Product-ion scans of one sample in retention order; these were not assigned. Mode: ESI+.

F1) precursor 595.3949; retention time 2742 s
214.1186,0.896
311.3020,0.862
509.2628,1.000
592.8742,0.483

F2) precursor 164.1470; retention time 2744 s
120.0835,0.224
121.0953,0.142
125.9060,0.239
127.0597,0.228
134.0940,1.000
135.1069,0.672
136.1051,0.172
136.9507,0.216
148.1125,0.310
149.1187,0.694
150.1227,0.202

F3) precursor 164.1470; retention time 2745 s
119.0660,0.052
120.0804,0.113
134.0985,0.235
135.1039,0.264
148.1132,0.262
149.1198,0.196
150.1181,0.060
162.1117,0.044
164.1433,1.000

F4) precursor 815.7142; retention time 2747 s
150.1322,0.069
184.0738,1.000
185.0753,0.052
811.5981,0.059
812.0302,0.077
812.5974,0.075
813.6876,0.178

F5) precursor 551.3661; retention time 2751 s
195.0607,0.139
253.0913,0.099
386.7622,0.088
465.2506,0.113
548.0463,0.079
548.3588,0.131
549.3882,0.053
551.3588,1.000

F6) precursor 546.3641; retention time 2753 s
104.1082,0.189
146.9811,0.126
165.9849,0.065
341.3095,0.132
342.3005,0.093
448.1914,0.070
487.2742,0.194
488.2815,0.114
489.2825,0.099
493.6767,0.077
497.5227,0.067
527.0377,0.065
543.8605,0.067
546.3583,1.000

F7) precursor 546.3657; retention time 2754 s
104.1086,0.473
105.1068,0.126
146.9825,0.476
151.0827,0.177
184.0704,0.384
341.3000,0.504
342.3120,0.244
343.3224,0.109
443.2453,0.205
487.2745,1.000
488.2883,0.451
543.8475,0.219

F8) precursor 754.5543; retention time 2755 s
135.1260,0.065
146.9800,0.562
147.9906,0.103
184.0742,1.000
185.0789,0.079
219.2123,0.047
337.2674,0.044
488.2898,0.042
546.3658,0.076
549.4783,0.111
550.4852,0.077
552.4945,0.082
571.4704,0.155
572.4455,0.096
573.4799,0.058
611.5524,0.048
612.5446,0.060
695.4413,0.041
720.5692,0.049
752.5441,0.070

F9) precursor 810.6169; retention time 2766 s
104.1116,0.043
146.9866,0.067
150.1323,0.037
167.9086,0.055
184.0297,0.033
184.0731,1.000
185.0793,0.163
627.5339,0.044
806.5439,0.045
807.7160,0.040
808.5693,0.075

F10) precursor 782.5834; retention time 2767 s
146.9845,0.122
184.0731,1.000
185.0809,0.131
186.0747,0.112
467.2644,0.059
577.5370,0.125
578.5120,0.127
599.4979,0.112
600.5027,0.097
723.5045,0.055
724.4745,0.083
756.5573,0.104
760.4941,0.079
780.5297,0.204
780.6545,0.092

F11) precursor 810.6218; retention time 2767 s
184.0735,1.000
185.0760,0.094
749.5336,0.038
808.5850,0.057

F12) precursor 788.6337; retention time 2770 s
124.9955,0.060
164.0061,0.052
184.0747,1.000
185.0782,0.158
454.2936,0.055
708.2440,0.047
784.5902,0.065
785.5833,0.071
786.4993,0.033
786.5778,0.051

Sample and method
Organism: Homo sapiens
Instrument: maXis
Study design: Metabolomics of human cystic fibrosis lung tissue samples analysed by mass spectrometry.
Sample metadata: material: lung tissue; clinical group: cystic fibrosis; method: maXis instrument
Study: CysticFibrosis LungTissue
Tags: Cysticn Fibrosis, lung
